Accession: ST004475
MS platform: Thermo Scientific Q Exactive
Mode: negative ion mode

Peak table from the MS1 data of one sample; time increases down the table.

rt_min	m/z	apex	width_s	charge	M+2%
1.27	235.974	1.2e5	9	-	-
1.27	169.051	1.2e5	7	-	-
1.27	112.015	1.2e5	10	-	-
1.27	136.017	1.0e5	7	-	-
1.27	173.956	9.6e4	4	-	-
1.27	156.001	8.9e4	20	-	-
1.28	130.051	1.4e5	13	-	-
1.28	94.030	1.1e5	18	-	-
1.28	139.020	1.1e5	9	-	-
1.29	92.975	3.1e5	20	-	-
1.29	145.087	2.2e5	13	-	-
1.29	149.945	2.0e5	6	-	-
1.29	127.077	2.0e5	8	-	-
1.29	94.972	1.4e5	14	-	-
1.29	90.028	1.3e5	13	-	-
1.29	162.020	1.2e5	15	-	-
1.29	136.991	9.2e4	14	-	-
1.29	156.067	8.5e4	5	-	-
1.29	199.061	7.8e4	5	-	-
1.29	121.072	7.7e4	14	-	-
1.30	179.038	3.1e5	6	-	-
1.30	219.087	2.9e5	10	-	-
1.30	456.182	2.8e5	6	-	-
1.30	171.958	2.3e5	6	-	-
1.30	133.051	2.2e5	8	-	-
1.30	387.026	1.7e5	6	-	-
1.30	328.984	1.4e5	7	-	-
1.30	256.996	1.2e5	7	-	-
1.30	144.067	1.2e5	14	-	-
1.30	83.050	1.0e5	6	-	-
1.31	161.082	3.6e5	8	-	-
1.31	203.092	3.1e5	9	-	-
1.31	202.026	2.6e5	15	-	-
1.31	148.907	2.3e5	7	-	-
1.31	169.850	1.9e5	5	-	-
1.31	164.035	1.8e5	10	-	-
1.31	440.223	1.3e5	6	-	-
1.31	133.992	1.3e5	6	-	-
1.31	110.025	1.1e5	15	-	-
1.31	126.936	1.1e5	8	-	-
1.31	161.046	1.0e5	20	-	-
1.31	182.922	9.8e4	3	-	-
1.31	130.061	9.4e4	16	-	-
1.32	173.082	3.2e5	10	-	-
1.32	178.815	2.8e5	5	-	-
1.32	484.213	2.3e5	7	-	-
1.32	176.817	2.1e5	5	-	-
1.32	412.192	1.9e5	6	-	-
1.32	82.954	1.8e5	6	-	-
1.32	167.852	1.7e5	4	-	-
1.32	153.982	1.5e5	6	-	-
1.32	131.035	1.2e5	24	-	-
1.32	203.056	1.0e5	9	-	-
1.32	146.025	9.9e4	14	-	-
1.32	146.046	9.9e4	7	-	-
1.32	125.036	9.8e4	13	-	-
1.32	232.975	9.0e4	11	-	-
1.32	139.023	8.7e4	14	-	-
1.32	180.813	8.6e4	2	-	-
1.32	181.087	8.1e4	5	-	-
1.32	157.994	7.6e4	11	-	-
1.32	124.040	6.9e4	14	-	-
1.32	205.049	6.6e4	11	-	-
1.33	248.998	2.2e5	6	-	-
1.33	454.188	2.0e5	8	-	-
1.33	115.004	1.3e5	11	-	-
1.33	166.051	9.6e4	6	-	-
1.33	163.040	9.1e4	14	-	-
1.33	108.022	6.6e4	13	-	-
1.34	143.916	3.7e5	7	-	-
1.34	147.066	2.7e5	9	-	-
1.34	112.041	2.1e5	12	-	-
1.34	189.077	2.0e5	8	-	-
1.34	216.034	2.0e5	9	-	-
1.34	158.082	1.8e5	9	-	-
1.34	172.040	1.5e5	11	-	-
1.34	246.008	1.3e5	7	-	-
1.34	365.118	8.4e4	10	-	-
1.34	160.070	7.7e4	5	-	-
1.34	142.917	7.6e4	3	-	-
1.34	152.047	7.2e4	12	-	-
1.34	125.025	6.7e4	5	-	-
1.34	270.143	5.7e4	2	-	-
1.35	144.045	3.3e5	13	-	-
1.35	100.946	2.6e5	7	-	-
1.35	114.936	2.4e5	11	-	-
1.35	116.035	2.2e5	14	-	-
1.35	127.997	2.1e5	13	-	-
1.35	135.971	1.5e5	11	-	-
1.35	115.921	1.5e5	7	-	-
1.35	178.051	1.0e5	13	-	-
1.35	172.098	1.0e5	10	-	-
1.35	166.015	9.9e4	11	-	-
1.35	205.072	9.1e4	11	-	-
1.35	76.012	8.6e4	9	-	-
1.35	239.013	7.3e4	12	-	-
1.35	181.014	6.2e4	7	-	-
1.35	75.029	6.0e4	7	-	-
1.36	72.993	1.1e5	15	-	-
1.36	90.019	6.7e4	17	-	-
1.37	119.947	3.4e5	10	-	-
1.37	121.944	1.1e5	9	-	-
1.37	116.935	9.8e4	9	-	-
1.37	182.010	6.9e4	10	-	-
1.37	277.016	6.6e4	2	-	-
1.38	191.857	8.4e4	6	-	-
1.38	278.995	6.3e4	5	-	-
1.38	84.022	5.6e4	2	-	-
1.38	156.998	5.0e4	19	-	-
1.39	189.861	3.3e5	3	-	-
1.39	138.860	1.7e5	11	-	-
1.39	268.801	1.4e5	9	-	-
1.39	183.005	1.3e5	13	-	-
1.39	221.852	1.2e5	10	-	-
1.39	74.024	1.0e5	32	-	-
1.39	868.607	1.0e5	13	-	-
1.39	270.798	7.7e4	12	-	-
1.39	409.253	6.0e4	3	-	-
1.40	171.832	3.8e5	12	-	-
1.40	136.862	2.9e5	11	-	-
1.40	203.799	2.5e5	7	-	-
1.40	514.284	1.3e5	14	-	-
1.40	219.855	1.2e5	11	-	-
1.40	152.035	8.0e4	10	-	-
1.40	125.055	6.2e4	5	-	-
1.40	179.842	6.0e4	2	-	-
1.41	173.843	1.6e5	5	-	-
1.41	175.840	1.5e5	5	-	-
1.41	173.829	1.4e5	16	-	-
1.41	842.582	5.9e4	12	-	-
1.41	127.874	5.5e4	17	-	-
1.41	301.129	4.8e4	3	-	-
1.42	126.905	3.1e5	3	-	-
1.42	209.949	3.1e5	5	-	-
1.42	151.874	2.2e5	7	-	-
1.42	177.845	6.4e4	9	-	-
1.42	88.040	4.9e4	21	-	-
1.42	261.098	4.4e4	7	-	-
1.42	156.866	3.3e5	7	-	-
1.42	195.723	2.6e5	5	-	-
1.42	427.169	2.1e5	9	-	-
1.42	171.831	1.8e5	14	-	-
1.42	138.890	1.3e5	7	-	-
1.42	315.978	8.0e4	12	-	-
1.42	180.860	8.0e4	8	-	-
1.42	162.773	6.4e4	14	-	-
1.42	316.971	5.5e4	9	-	-
1.42	867.594	5.1e4	12	-	-
1.42	869.609	4.5e4	4	-	-
1.43	541.074	2.7e5	6	1	102
1.43	333.092	1.8e5	6	-	-
1.43	192.049	1.6e5	6	-	-
1.43	152.884	1.3e5	19	-	-
1.43	202.802	8.9e4	8	-	-
1.43	210.842	7.5e4	11	-	-
1.43	347.153	7.4e4	5	-	-
1.43	177.860	6.6e4	7	-	-
1.43	266.804	6.4e4	10	-	-
1.43	208.935	6.1e4	17	-	-
1.43	170.829	4.8e4	13	-	-
1.43	227.015	4.8e4	18	-	-
1.44	194.956	1.4e5	16	-	-
1.44	214.988	1.2e5	14	-	-
1.44	176.981	9.8e4	19	-	-
1.44	178.859	8.2e4	6	-	-
1.44	170.911	8.2e4	19	-	-
1.44	469.220	8.1e4	5	-	-
1.44	443.164	6.7e4	8	-	-
1.44	369.068	6.6e4	5	-	-
1.44	215.967	6.3e4	7	-	-
1.44	174.861	6.3e4	3	-	-
1.44	319.140	5.7e4	4	-	-
1.44	497.251	5.5e4	5	-	-
1.44	429.166	5.0e4	7	-	-
1.44	451.038	4.9e4	4	-	-
1.45	168.832	2.6e5	13	-	-
1.45	166.833	1.8e5	19	-	-
1.45	130.957	1.2e5	12	-	-
1.45	159.905	1.1e5	5	-	-
1.45	96.960	1.1e5	16	-	-
1.45	319.176	8.2e4	5	-	-
1.45	173.004	7.7e4	12	-	-
1.45	153.982	7.7e4	26	-	-
1.45	545.068	7.0e4	10	-	-
1.46	130.996	3.4e5	12	-	-
1.46	168.914	1.4e5	18	-	-
1.46	227.023	1.4e5	11	-	-
1.46	210.931	7.1e4	16	-	-
1.46	162.906	6.8e4	12	-	-
1.46	319.056	5.9e4	11	-	-
1.46	182.046	5.5e4	15	-	-
1.46	149.061	4.7e4	34	-	-
1.46	818.527	4.6e4	10	-	-
1.46	329.923	4.4e4	11	-	-
1.46	246.913	4.3e4	9	-	-
1.47	225.026	3.6e5	13	-	-
1.47	330.919	1.4e5	16	-	-
1.47	150.887	1.3e5	17	-	-
1.47	152.937	6.0e4	18	-	-
1.47	154.881	5.6e4	12	-	-
